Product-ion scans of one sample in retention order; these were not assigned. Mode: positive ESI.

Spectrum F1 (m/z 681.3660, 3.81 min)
{"data": {"120.0850": 19, "121.0903": 6, "148.0087": 5, "167.1176": 9, "195.1129": 23, "197.1305": 7, "213.1252": 77, "214.1241": 12, "273.1255": 9, "310.0669": 6, "310.1742": 100, "311.1873": 19, "312.1581": 7, "455.9964": 6, "500.2263": 6, "622.0366": 33, "623.0392": 13, "679.3697": 6}}

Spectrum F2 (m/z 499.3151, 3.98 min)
{"data": {"107.0871": 3, "119.0886": 3, "121.1049": 3, "126.0183": 8, "135.1107": 3, "136.0843": 2, "159.1227": 3, "180.0729": 2, "185.1363": 3, "187.1471": 4, "208.0616": 4, "209.0962": 3, "213.1640": 2, "225.1078": 3, "227.1393": 3, "353.2484": 4, "482.3209": 3, "499.3149": 100}}

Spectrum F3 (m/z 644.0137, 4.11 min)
{"data": {"100.0457": 8, "159.1145": 14, "176.0727": 8, "177.1311": 9, "199.0257": 22, "217.0326": 46, "227.1201": 9, "317.2274": 8, "337.2584": 9, "412.2773": 21, "452.2784": 100, "453.2175": 10, "453.2753": 10, "470.2877": 13, "496.2764": 9, "554.2482": 9, "572.2395": 9, "644.0040": 19}}

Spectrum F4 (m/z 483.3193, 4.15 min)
{"data": {"158.0970": 1, "161.1328": 1, "177.1273": 1, "306.2151": 1, "351.2383": 1, "369.2484": 1, "387.2322": 1, "390.2773": 5, "391.2805": 2, "408.2836": 1, "426.2758": 1, "439.3345": 1, "440.3460": 1, "444.2658": 1, "465.3097": 27, "466.3158": 7, "467.3121": 2, "483.3198": 100}}

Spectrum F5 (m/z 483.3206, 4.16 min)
{"data": {"126.0257": 1, "147.1192": 1, "163.1150": 1, "177.1294": 1, "199.1480": 1, "306.2224": 1, "369.2383": 1, "390.2781": 6, "391.2904": 1, "408.2852": 3, "412.2853": 2, "426.2576": 1, "439.3268": 1, "444.2777": 1, "465.3099": 27, "466.3137": 9, "467.3221": 2, "483.3203": 100}}

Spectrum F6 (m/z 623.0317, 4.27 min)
{"data": {"125.9921": 6, "269.9401": 6, "287.9474": 6, "289.9411": 9, "311.9474": 7, "331.9513": 14, "351.9602": 8, "393.9712": 21, "413.9759": 14, "415.9698": 16, "455.9896": 16, "457.9832": 7, "475.9921": 24, "477.9873": 38, "540.0046": 100, "541.0091": 12, "558.0157": 37, "623.0309": 87}}

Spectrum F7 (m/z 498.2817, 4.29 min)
{"data": {"126.0230": 100, "147.1182": 29, "159.1178": 21, "161.1334": 24, "185.1308": 38, "187.1492": 25, "199.1474": 43, "201.1637": 31, "208.0613": 57, "215.1768": 28, "229.1545": 30, "320.2426": 21, "337.2556": 31, "339.2589": 21, "353.2439": 22, "464.2819": 38, "479.3279": 75, "480.3287": 33}}

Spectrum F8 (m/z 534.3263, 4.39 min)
{"data": {"135.1138": 4, "141.0205": 6, "148.0069": 6, "149.1326": 4, "161.1346": 4, "245.2256": 9, "250.2518": 22, "251.2546": 4, "262.2527": 100, "263.2563": 25, "280.2617": 64, "281.2666": 10, "282.2655": 4, "292.2599": 14, "304.2620": 21, "305.2671": 8, "322.2751": 14, "340.2786": 5}}

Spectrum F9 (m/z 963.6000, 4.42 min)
{"data": {"126.0240": 16, "337.2505": 28, "338.2535": 9, "355.2611": 20, "412.2838": 49, "413.2872": 13, "428.2751": 9, "430.2914": 100, "431.3014": 31, "446.2868": 10, "448.3013": 18, "449.2991": 10, "462.2698": 12, "464.2969": 20, "466.3139": 16, "480.2763": 89, "481.2816": 27, "498.2889": 18}}

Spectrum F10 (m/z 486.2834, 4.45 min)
{"data": {"133.1063": 2, "135.0819": 3, "177.1368": 3, "187.1466": 3, "193.0970": 2, "269.1118": 2, "411.2647": 3, "413.2585": 3, "429.2602": 4, "441.2533": 4, "442.2997": 4, "450.2562": 3, "468.2707": 17, "469.2602": 4, "470.2816": 7, "471.3050": 3, "484.2636": 3, "486.2799": 100}}

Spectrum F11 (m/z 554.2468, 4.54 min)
{"data": {"126.0251": 23, "161.1317": 6, "175.1467": 7, "177.1284": 7, "183.0459": 100, "201.1638": 22, "211.1449": 6, "213.1633": 6, "215.1773": 13, "229.1575": 7, "265.0841": 6, "297.2571": 7, "321.2552": 29, "339.2673": 55, "368.2911": 16, "396.2862": 44, "414.2974": 6, "521.3031": 21}}

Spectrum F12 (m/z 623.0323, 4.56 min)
{"data": {"289.9437": 7, "291.9371": 4, "331.9533": 12, "351.9601": 7, "373.9652": 4, "393.9712": 22, "395.9684": 4, "413.9748": 13, "415.9725": 13, "455.9867": 19, "457.9823": 7, "475.9938": 23, "477.9891": 37, "540.0048": 100, "541.0126": 12, "558.0179": 30, "559.0243": 5, "623.0312": 94}}

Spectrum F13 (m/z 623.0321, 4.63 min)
{"data": {"287.9476": 6, "289.9457": 8, "290.9283": 5, "331.9545": 11, "351.9594": 9, "353.9571": 5, "393.9691": 23, "413.9763": 15, "415.9712": 15, "455.9875": 18, "457.9866": 7, "475.9941": 24, "477.9887": 40, "478.9847": 5, "540.0057": 100, "541.0082": 12, "558.0176": 34, "623.0323": 96}}

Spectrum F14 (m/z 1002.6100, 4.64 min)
{"data": {"201.1648": 1, "208.0642": 1, "339.2674": 3, "464.2812": 100, "465.2850": 32, "466.2827": 9, "467.2838": 2, "482.2915": 14, "483.2938": 5, "484.2932": 1, "500.3019": 3}}

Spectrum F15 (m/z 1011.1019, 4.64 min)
{"data": {"464.2810": 95, "465.2843": 28, "466.2841": 12, "482.2926": 40, "483.2988": 11, "484.2939": 4, "486.2655": 5, "500.3048": 15, "501.3049": 4, "504.2748": 11, "505.2820": 3, "522.2850": 100, "523.2888": 33, "524.2872": 11, "525.2834": 2, "999.6020": 9, "1000.6096": 6, "1001.6245": 3}}

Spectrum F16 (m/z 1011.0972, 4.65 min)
{"data": {"464.2812": 92, "465.2019": 2, "465.2850": 23, "466.2823": 9, "482.2927": 41, "483.2932": 12, "484.2946": 4, "486.2652": 4, "500.3022": 14, "501.3072": 4, "504.2785": 11, "505.2776": 3, "522.2843": 100, "523.2878": 29, "524.2855": 12, "999.6142": 8, "1000.6035": 5, "1001.6009": 2}}

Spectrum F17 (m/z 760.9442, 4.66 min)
{"data": {"148.0060": 4, "208.0677": 2, "339.2720": 3, "464.2820": 100, "465.2834": 28, "466.2856": 10, "482.2903": 14, "483.2933": 4, "486.2652": 26, "487.2684": 8, "488.2695": 2, "500.2992": 4, "504.2734": 28, "505.2776": 7, "522.1673": 3, "522.2852": 61, "523.2900": 19, "524.2816": 6}}

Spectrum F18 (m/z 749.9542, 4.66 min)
{"data": {"126.0239": 1, "189.1673": 1, "201.1646": 2, "208.0628": 2, "215.1811": 2, "339.2653": 4, "340.2663": 1, "354.1717": 1, "464.2810": 100, "465.2855": 32, "466.2813": 9, "467.2800": 2, "482.2906": 10, "483.2953": 3, "484.3013": 1, "500.3037": 2}}

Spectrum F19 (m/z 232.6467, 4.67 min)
{"data": {"95.0901": 11, "105.0709": 23, "108.0069": 10, "109.1056": 10, "119.0881": 11, "126.0257": 100, "131.0877": 11, "133.1063": 11, "145.1051": 24, "147.1192": 20, "159.1168": 23, "161.1329": 32, "169.0987": 9, "173.1316": 13, "175.1571": 14, "187.1529": 10, "199.1470": 11, "201.1617": 23}}

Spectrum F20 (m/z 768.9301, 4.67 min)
{"data": {"126.0257": 4, "201.1650": 4, "208.0664": 6, "339.2642": 6, "464.2808": 100, "465.2827": 33, "466.2861": 8, "482.2867": 6, "483.2995": 4, "486.2642": 18, "502.2050": 5, "503.2276": 3, "504.2764": 16, "505.2747": 3, "522.2076": 3, "522.2833": 38, "523.2835": 10, "544.2703": 8}}

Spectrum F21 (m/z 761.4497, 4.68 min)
{"data": {"148.0032": 3, "208.0654": 2, "339.2697": 3, "464.2811": 100, "465.2845": 34, "466.2805": 8, "467.2832": 3, "482.2331": 3, "482.2856": 14, "483.3009": 4, "486.2640": 30, "487.2679": 9, "504.2730": 31, "505.2784": 7, "506.2742": 2, "522.2861": 65, "523.2883": 22, "524.2855": 5}}

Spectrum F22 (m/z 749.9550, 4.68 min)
{"data": {"126.0222": 2, "201.1646": 2, "208.0651": 2, "215.1858": 2, "302.1393": 1, "339.2672": 4, "340.2743": 1, "354.1710": 1, "464.1355": 1, "464.2805": 100, "465.1804": 1, "465.2844": 33, "466.2820": 10, "467.2847": 2, "482.2932": 10, "483.2977": 4, "484.3041": 1, "500.3034": 2}}

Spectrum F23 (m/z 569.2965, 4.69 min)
{"data": {"116.0715": 6, "120.0857": 15, "126.0565": 3, "167.1161": 4, "195.1105": 8, "213.1239": 100, "214.1257": 15, "232.1322": 17, "233.1341": 5, "273.1219": 3, "310.1758": 37, "311.1858": 5, "329.1879": 3, "339.2643": 4, "357.1788": 23, "358.1847": 8, "414.2970": 4, "464.2888": 5}}

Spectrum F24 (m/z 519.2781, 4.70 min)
{"data": {"126.0210": 3, "148.0055": 60, "161.1343": 4, "175.1481": 3, "201.1645": 9, "208.0630": 5, "215.1841": 3, "321.2561": 3, "339.2674": 11, "361.2487": 6, "464.2845": 41, "465.2839": 12, "466.2779": 3, "486.2636": 100, "487.2700": 9, "502.2320": 20, "503.2325": 8, "504.2733": 23}}

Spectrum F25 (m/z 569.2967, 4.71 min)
{"data": {"120.0846": 26, "126.0302": 3, "126.0581": 9, "161.1313": 5, "167.1171": 5, "195.1116": 21, "213.1231": 100, "214.1279": 14, "232.1325": 27, "260.1219": 8, "273.1237": 6, "310.1706": 26, "311.1741": 5, "329.1832": 5, "339.2596": 4, "357.1817": 35, "358.1826": 8, "520.2309": 4}}

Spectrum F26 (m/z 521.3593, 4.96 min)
{"data": {"123.0573": 63, "147.0780": 33, "148.0047": 100, "159.1198": 20, "178.0692": 22, "201.1657": 27, "215.1835": 25, "224.0829": 23, "254.1978": 20, "255.2091": 37, "321.2539": 44, "339.2716": 47, "365.3183": 31, "368.2860": 24, "396.2869": 49, "397.2929": 26, "486.2584": 71, "487.2603": 24}}

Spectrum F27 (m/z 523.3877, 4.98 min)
{"data": {"123.0579": 100, "124.0608": 12, "145.1024": 11, "147.1189": 23, "148.0065": 42, "159.1192": 18, "161.1332": 14, "173.1305": 11, "175.1537": 13, "213.1671": 20, "253.1945": 21, "254.2046": 35, "255.2107": 78, "256.2119": 19, "283.2437": 17, "365.3169": 41, "486.2638": 26, "523.3896": 72}}

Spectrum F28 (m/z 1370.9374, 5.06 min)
{"data": {"414.2992": 3, "415.3036": 1, "432.3096": 4, "433.3136": 2, "450.3216": 3, "451.3227": 1, "470.2861": 6, "471.2885": 2, "472.3014": 100, "473.3049": 29, "474.3081": 5, "490.3120": 1, "899.6404": 1, "921.6186": 11, "922.6220": 7, "923.6271": 2, "937.5870": 2, "938.5906": 1}}

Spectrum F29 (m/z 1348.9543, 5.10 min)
{"data": {"412.2886": 2, "414.3004": 58, "415.3001": 20, "416.3084": 2, "430.2967": 5, "432.3080": 100, "433.3107": 30, "434.3119": 6, "448.3060": 3, "450.3194": 72, "451.3224": 22, "452.3257": 6, "470.2797": 3, "472.3001": 9, "897.6207": 3, "899.6370": 15, "900.6398": 8, "901.6339": 2}}

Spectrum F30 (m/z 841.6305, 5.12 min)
{"data": {"158.0809": 4, "161.1345": 2, "175.1508": 2, "189.1678": 2, "201.1665": 3, "215.1777": 2, "238.1421": 2, "321.2589": 3, "339.2682": 9, "340.2722": 2, "356.2938": 4, "412.2815": 3, "414.2988": 100, "415.3022": 28, "416.3031": 4, "432.3096": 22, "433.3163": 6, "450.3183": 2}}

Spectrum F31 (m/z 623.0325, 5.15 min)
{"data": {"125.9950": 6, "269.9389": 5, "287.9472": 6, "289.9424": 5, "331.9543": 13, "351.9617": 7, "353.9549": 7, "393.9734": 22, "413.9762": 16, "415.9749": 17, "455.9878": 19, "457.9838": 7, "475.9971": 21, "477.9917": 34, "540.0049": 100, "541.0063": 11, "558.0144": 33, "623.0335": 89}}

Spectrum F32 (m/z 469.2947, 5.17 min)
{"data": {"158.0856": 13, "161.1370": 10, "175.1516": 11, "177.1263": 8, "201.1649": 25, "215.1809": 11, "238.1488": 8, "295.2212": 10, "321.2586": 16, "339.2653": 37, "340.2675": 9, "397.2665": 6, "414.2993": 100, "415.2990": 30, "416.3058": 7, "432.3092": 8, "452.2468": 7, "454.2924": 25}}

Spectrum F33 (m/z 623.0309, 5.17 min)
{"data": {"287.9474": 5, "289.9434": 9, "309.9526": 5, "331.9551": 15, "333.9529": 4, "351.9590": 12, "353.9546": 6, "393.9693": 17, "413.9682": 13, "415.9731": 14, "455.9878": 20, "475.9940": 23, "477.9879": 39, "540.0074": 93, "541.0145": 11, "558.0184": 35, "559.0103": 6, "623.0330": 100}}

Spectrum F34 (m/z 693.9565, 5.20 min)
{"data": {"135.1192": 7, "158.0825": 9, "215.1858": 8, "241.0677": 8, "339.2496": 9, "414.2491": 20, "414.2965": 100, "415.2966": 33, "432.3076": 20, "433.3093": 8, "449.2756": 8, "472.3032": 84, "473.3067": 15, "488.2700": 20, "506.2833": 29, "507.2811": 11, "524.2955": 15, "691.3357": 8}}

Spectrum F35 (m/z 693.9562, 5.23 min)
{"data": {"215.1809": 8, "241.0628": 8, "318.2950": 19, "339.2713": 9, "414.2326": 9, "414.2991": 100, "415.2573": 15, "415.3012": 31, "432.3111": 10, "472.2972": 96, "473.2865": 21, "473.3170": 15, "488.2645": 25, "489.2661": 10, "506.2771": 40, "507.2646": 13, "524.2850": 19, "525.2935": 11}}

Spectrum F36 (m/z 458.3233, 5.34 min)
{"data": {"103.0528": 6, "115.0952": 7, "128.0664": 8, "137.0454": 9, "139.1089": 6, "149.1303": 7, "159.1010": 7, "185.1362": 8, "201.1423": 6, "203.1811": 7, "265.1464": 6, "314.1476": 6, "339.2410": 6, "370.2711": 6, "397.1999": 6, "414.2928": 6, "444.2567": 6, "458.3192": 100}}

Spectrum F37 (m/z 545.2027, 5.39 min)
{"data": {"117.0712": 7, "119.0827": 5, "126.0243": 4, "161.1350": 5, "163.1206": 4, "201.1608": 5, "238.1239": 51, "239.1205": 8, "255.2116": 5, "260.1071": 23, "271.1938": 4, "308.0883": 100, "309.0952": 19, "437.2014": 4, "454.2833": 5, "488.2628": 4, "506.3214": 4, "545.1960": 15}}

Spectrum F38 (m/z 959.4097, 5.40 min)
{"data": {"238.1256": 3, "260.1053": 10, "261.1151": 2, "308.0891": 57, "309.0866": 13, "310.0924": 1, "437.1958": 14, "438.2026": 3, "472.2880": 1, "494.2685": 1, "545.0107": 1, "545.0554": 2, "545.2059": 100, "545.3716": 1, "546.0784": 2, "546.2094": 30, "547.1932": 5, "548.2051": 1}}

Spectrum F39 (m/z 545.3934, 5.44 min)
{"data": {"126.0241": 29, "132.1047": 90, "143.1194": 67, "147.1191": 26, "159.1189": 23, "161.1335": 27, "175.1507": 26, "189.1252": 64, "201.1656": 33, "215.1831": 42, "321.2535": 92, "322.2556": 25, "339.2633": 100, "340.2659": 22, "368.2954": 33, "381.3179": 23, "396.2878": 56, "414.2957": 40}}

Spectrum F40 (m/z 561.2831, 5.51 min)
{"data": {"142.9398": 100, "143.1213": 5, "161.1200": 4, "187.1496": 4, "189.1220": 8, "201.1601": 4, "217.1951": 4, "227.1790": 5, "321.2562": 6, "337.2585": 5, "339.2600": 6, "365.3077": 5, "394.2760": 4, "414.3046": 5, "441.3326": 10, "526.2734": 6, "528.3008": 5, "561.2875": 16}}

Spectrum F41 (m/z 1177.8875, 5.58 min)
{"data": {"339.2679": 3, "340.2697": 1, "357.2773": 100, "358.2808": 25, "359.2822": 4, "375.2867": 11, "376.2903": 3, "393.2997": 1, "785.5957": 2}}

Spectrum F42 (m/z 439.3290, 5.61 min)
{"data": {"95.0900": 11, "107.0896": 4, "120.0874": 4, "131.0883": 6, "135.1256": 4, "147.1188": 6, "149.1304": 5, "151.1526": 4, "159.1205": 8, "161.1084": 100, "162.1172": 7, "163.1516": 5, "209.1503": 5, "261.2237": 4, "279.2285": 8, "337.2009": 4, "339.2646": 6, "437.1847": 9}}

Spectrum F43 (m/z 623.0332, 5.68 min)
{"data": {"287.9495": 6, "289.9443": 8, "331.9572": 12, "351.9619": 13, "393.9698": 26, "413.9737": 21, "415.9700": 15, "416.9683": 6, "444.3527": 6, "455.9890": 25, "457.9797": 8, "475.9935": 27, "477.9870": 35, "478.9858": 6, "540.0060": 93, "541.0080": 12, "558.0181": 32, "623.0305": 100}}

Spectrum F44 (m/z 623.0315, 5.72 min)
{"data": {"204.9715": 5, "287.9431": 6, "289.9451": 8, "331.9556": 14, "351.9581": 11, "373.9610": 5, "393.9701": 21, "413.9788": 13, "415.9727": 17, "455.9892": 20, "457.9900": 7, "472.3022": 9, "475.9955": 24, "477.9896": 44, "540.0054": 97, "541.0097": 13, "558.0145": 32, "623.0352": 100}}

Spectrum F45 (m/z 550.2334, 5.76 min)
{"data": {"105.0359": 21, "106.0402": 3, "117.0716": 14, "118.0756": 1, "122.0615": 15, "123.0652": 1, "134.0967": 1, "146.0624": 35, "147.0659": 4, "174.0560": 17, "175.0587": 2, "213.1245": 2, "238.0733": 4, "238.1232": 100, "239.1229": 20, "256.1350": 3, "295.1070": 2, "494.2891": 1}}

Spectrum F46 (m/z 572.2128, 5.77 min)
{"data": {"105.0335": 7, "122.0607": 8, "140.0703": 8, "163.0917": 8, "169.0766": 23, "185.0665": 7, "213.0638": 14, "214.0504": 11, "238.1268": 21, "239.1319": 14, "260.1092": 9, "335.1018": 100, "336.1045": 26, "337.1055": 8, "569.3795": 13, "569.4098": 19, "570.4191": 18, "572.2189": 13}}

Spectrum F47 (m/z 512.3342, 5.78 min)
{"data": {"106.0563": 17, "114.0720": 14, "121.1042": 22, "140.0711": 17, "201.1618": 19, "213.1650": 20, "285.1284": 21, "297.2397": 15, "377.3197": 36, "411.3170": 20, "429.3359": 31, "469.4141": 16, "478.2701": 14, "480.3657": 14, "495.3419": 25, "496.3434": 40, "510.3177": 20, "512.3337": 100}}

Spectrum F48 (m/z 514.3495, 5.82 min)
{"data": {"104.1091": 2, "118.0706": 2, "133.1012": 3, "159.1168": 3, "184.0796": 3, "196.0955": 2, "201.1839": 2, "226.1228": 2, "263.2376": 2, "438.3373": 4, "439.3264": 4, "495.3322": 2, "496.3336": 13, "497.3354": 3, "499.3139": 2, "512.2966": 3, "512.3312": 4, "514.3480": 100}}

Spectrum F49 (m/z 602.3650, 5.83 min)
{"data": {"98.0629": 10, "122.0640": 16, "134.0582": 9, "140.0730": 15, "152.0720": 19, "170.0822": 16, "188.0930": 100, "199.0177": 11, "201.1654": 11, "206.1055": 19, "220.0140": 9, "220.0359": 19, "500.2757": 8, "500.3201": 19, "518.3280": 33, "519.3299": 9, "536.3231": 9, "548.3418": 12}}

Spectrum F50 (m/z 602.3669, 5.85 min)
{"data": {"106.0718": 9, "122.0625": 34, "140.0688": 17, "147.1216": 7, "152.0693": 24, "161.1263": 7, "188.0938": 100, "189.0906": 8, "206.1001": 8, "217.0325": 10, "220.0388": 30, "268.0595": 7, "276.0615": 17, "500.3099": 13, "516.3098": 17, "518.2596": 8, "518.3239": 30, "519.3160": 8}}

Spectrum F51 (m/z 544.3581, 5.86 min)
{"data": {"105.0226": 11, "105.0384": 19, "109.1071": 4, "117.0725": 5, "122.0624": 7, "123.0726": 5, "142.9391": 6, "159.1158": 4, "188.0757": 6, "227.1832": 5, "238.1228": 100, "239.1296": 14, "245.1114": 4, "256.1342": 4, "263.1167": 42, "264.1172": 4, "377.3236": 11, "506.2676": 5}}

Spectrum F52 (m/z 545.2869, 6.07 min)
{"data": {"142.9402": 100, "143.0110": 1, "143.9452": 3, "144.9378": 6, "160.9497": 4, "183.9787": 2, "223.0746": 1, "444.3623": 1, "528.3975": 1, "545.2830": 35}}

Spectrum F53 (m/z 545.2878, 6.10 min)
{"data": {"107.0836": 1, "118.0930": 1, "142.9403": 100, "144.9357": 4, "157.0938": 1, "158.1059": 1, "160.9441": 2, "203.1733": 1, "215.1891": 1, "528.3985": 2, "545.2852": 76}}

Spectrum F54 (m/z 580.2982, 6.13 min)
{"data": {"117.0704": 3, "121.0981": 3, "133.0956": 3, "147.1268": 4, "190.9539": 8, "208.9639": 4, "238.1285": 6, "521.1950": 4, "521.2625": 16, "539.2670": 41, "540.2747": 18, "541.2740": 9, "557.1229": 4, "557.2825": 100, "558.2865": 30, "559.2771": 12, "575.2936": 16, "576.3018": 6}}

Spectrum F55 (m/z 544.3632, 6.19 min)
{"data": {"107.0871": 14, "134.0485": 19, "142.9401": 100, "143.0880": 14, "145.1041": 25, "149.1360": 15, "155.0862": 11, "157.1015": 43, "161.0972": 19, "161.1369": 12, "171.1201": 12, "173.0990": 56, "175.1157": 62, "187.1150": 34, "197.1302": 14, "238.1251": 16, "269.1877": 14, "306.1108": 24}}

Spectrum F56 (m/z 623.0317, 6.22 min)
{"data": {"204.9740": 6, "287.9493": 8, "289.9402": 8, "329.9542": 7, "331.9540": 16, "351.9554": 11, "353.9563": 9, "373.9641": 6, "393.9731": 23, "413.9769": 15, "415.9745": 15, "455.9848": 20, "475.9929": 21, "477.9901": 37, "540.0068": 100, "541.0159": 13, "558.0153": 40, "623.0294": 81}}

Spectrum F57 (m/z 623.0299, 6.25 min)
{"data": {"289.9387": 10, "290.9308": 7, "291.9375": 6, "309.9490": 6, "331.9521": 15, "351.9586": 12, "373.9631": 6, "393.9672": 26, "413.9760": 12, "415.9722": 16, "455.9855": 21, "475.9873": 19, "477.9879": 37, "478.9772": 6, "540.0048": 100, "541.0085": 14, "558.0186": 36, "623.0278": 82}}

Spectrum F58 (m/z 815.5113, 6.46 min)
{"data": {"133.0853": 1, "167.0776": 1, "184.0128": 1, "184.0743": 20, "185.0703": 2, "256.1634": 1, "299.0518": 1, "319.2097": 1, "366.1024": 1, "501.2875": 1, "504.2622": 1, "728.9616": 1, "815.5131": 100}}

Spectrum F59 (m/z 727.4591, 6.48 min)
{"data": {"601.3348": 1, "727.4601": 100}}

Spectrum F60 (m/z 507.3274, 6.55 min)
{"data": {"104.1093": 13, "105.0357": 2, "117.0699": 1, "125.0028": 3, "127.0347": 1, "155.0075": 1, "155.0680": 3, "171.0649": 3, "184.0738": 14, "215.0822": 1, "224.1035": 1, "232.0951": 1, "238.1227": 6, "243.1186": 1, "381.1852": 2, "421.2166": 1, "449.2472": 1, "507.3280": 100}}

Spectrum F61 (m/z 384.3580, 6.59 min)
{"data": {"96.0838": 15, "108.0838": 24, "109.1050": 9, "122.1027": 5, "133.1011": 7, "145.1029": 8, "147.1190": 7, "159.1203": 12, "161.1336": 6, "173.1238": 6, "175.1523": 5, "187.1510": 6, "213.1635": 8, "215.1774": 5, "254.1995": 5, "255.2128": 7, "323.2979": 8, "384.3607": 100}}

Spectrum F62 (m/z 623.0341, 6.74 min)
{"data": {"269.9332": 7, "289.9430": 8, "291.9399": 6, "331.9538": 8, "333.9489": 6, "351.9517": 7, "353.9571": 6, "393.9725": 26, "413.9827": 16, "415.9744": 14, "455.9772": 14, "457.9754": 5, "475.9906": 23, "477.9926": 36, "540.0055": 100, "540.9999": 10, "558.0167": 32, "623.0334": 83}}

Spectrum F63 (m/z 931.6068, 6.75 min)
{"data": {"126.0249": 6, "158.0835": 5, "201.1470": 5, "339.2637": 18, "382.2103": 5, "414.2404": 10, "414.2983": 78, "415.3067": 15, "432.3146": 13, "464.2824": 100, "465.2860": 31, "466.2842": 9, "877.5754": 8, "878.5796": 5, "895.5949": 14, "896.5941": 5, "913.5831": 6, "931.6031": 5}}

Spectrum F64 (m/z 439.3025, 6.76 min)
{"data": {"107.0928": 5, "131.0877": 6, "157.1146": 5, "158.0739": 6, "159.1052": 7, "163.1207": 5, "177.1273": 5, "178.0710": 100, "179.0732": 19, "180.0622": 7, "204.0820": 9, "218.0971": 5, "230.1149": 6, "414.3055": 7, "436.3556": 28, "437.2574": 5, "437.3047": 7, "437.3596": 16}}

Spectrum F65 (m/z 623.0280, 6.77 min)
{"data": {"204.9732": 7, "289.9418": 7, "290.9307": 7, "311.9501": 8, "331.9483": 9, "351.9595": 8, "393.9698": 18, "395.9681": 7, "413.9786": 21, "415.9576": 16, "455.9879": 18, "475.9911": 24, "477.9886": 42, "539.9218": 15, "540.0055": 100, "541.0049": 12, "558.0196": 29, "623.0319": 73}}

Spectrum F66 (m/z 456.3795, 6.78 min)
{"data": {"97.1062": 3, "134.0770": 3, "144.0722": 4, "152.1110": 4, "168.0772": 3, "168.1021": 25, "180.1049": 27, "181.1012": 4, "187.1561": 5, "194.1156": 5, "211.1480": 4, "382.3463": 3, "383.3460": 3, "438.3478": 5, "453.3219": 4, "454.3091": 3, "454.3988": 9, "456.3846": 100}}

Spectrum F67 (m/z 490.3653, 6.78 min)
{"data": {"107.0928": 3, "151.1458": 4, "229.1844": 4, "257.2167": 4, "278.0924": 4, "298.9375": 3, "322.1798": 4, "350.2082": 13, "351.2098": 5, "365.2365": 13, "490.3656": 100}}

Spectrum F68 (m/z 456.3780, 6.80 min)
{"data": {"134.0900": 5, "135.0033": 6, "144.0878": 8, "161.0985": 5, "163.1122": 5, "168.1024": 26, "169.0801": 6, "174.1116": 4, "180.1027": 32, "195.1103": 4, "253.1792": 4, "271.1967": 4, "382.3447": 7, "414.2882": 5, "438.3394": 5, "453.3392": 5, "454.4060": 24, "456.3848": 100}}

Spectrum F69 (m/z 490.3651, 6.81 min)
{"data": {"95.0913": 5, "110.1095": 5, "116.1458": 5, "136.0662": 5, "179.1121": 4, "219.1909": 5, "220.9264": 5, "227.1684": 5, "233.1574": 6, "241.0488": 5, "267.1810": 5, "339.2129": 10, "350.2130": 8, "352.2408": 12, "365.2271": 9, "366.2267": 5, "367.2521": 7, "490.3638": 100}}

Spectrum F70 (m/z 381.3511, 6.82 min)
{"data": {"95.0864": 11, "105.0743": 13, "107.0901": 12, "109.1062": 13, "119.0853": 14, "131.0882": 15, "143.0861": 14, "145.1037": 58, "147.1213": 17, "157.1030": 15, "159.1196": 100, "173.1355": 11, "185.1277": 13, "189.1705": 11, "199.1502": 17, "213.1632": 27, "255.2126": 13, "381.3524": 17}}

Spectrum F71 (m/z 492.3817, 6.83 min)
{"data": {"96.0862": 4, "157.1009": 5, "168.0184": 4, "209.1196": 4, "211.1481": 4, "228.1109": 4, "251.1858": 7, "312.1860": 4, "313.2107": 6, "322.1671": 4, "339.2189": 5, "352.2267": 6, "365.2393": 11, "366.2376": 4, "367.2525": 14, "368.2535": 5, "490.3639": 38, "492.3776": 100}}

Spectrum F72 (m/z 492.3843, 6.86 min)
{"data": {"95.0868": 4, "114.0964": 4, "135.0037": 4, "140.0699": 15, "194.1105": 6, "311.2224": 4, "350.1860": 7, "351.2305": 5, "352.2245": 13, "365.2369": 5, "366.2278": 4, "367.2479": 6, "377.2598": 4, "386.1958": 4, "392.2772": 5, "446.3278": 4, "490.3641": 25, "492.3789": 100}}

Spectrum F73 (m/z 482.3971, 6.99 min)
{"data": {"95.0924": 1, "107.0884": 1, "149.0616": 1, "150.1334": 1, "175.9551": 1, "184.0685": 2, "194.1185": 8, "195.1107": 1, "196.1348": 6, "202.1707": 1, "206.1202": 9, "207.1255": 1, "208.1298": 6, "222.0589": 7, "412.2955": 1, "422.2737": 1, "438.4091": 4, "482.3966": 100}}

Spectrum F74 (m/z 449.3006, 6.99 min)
{"data": {"109.1073": 3, "120.0841": 3, "136.0773": 10, "147.0450": 5, "149.1293": 3, "161.1361": 3, "165.0533": 7, "199.1535": 3, "201.1693": 4, "215.1748": 3, "306.2275": 5, "321.2302": 3, "321.2643": 6, "414.2992": 6, "446.3788": 10, "447.3717": 4, "447.3944": 5, "449.3000": 100}}

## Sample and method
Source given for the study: animalia
Instrument: maXis
Preparation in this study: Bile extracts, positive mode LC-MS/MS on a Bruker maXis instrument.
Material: bile
Method: positive mode LC-MS/MS, maXis
Title: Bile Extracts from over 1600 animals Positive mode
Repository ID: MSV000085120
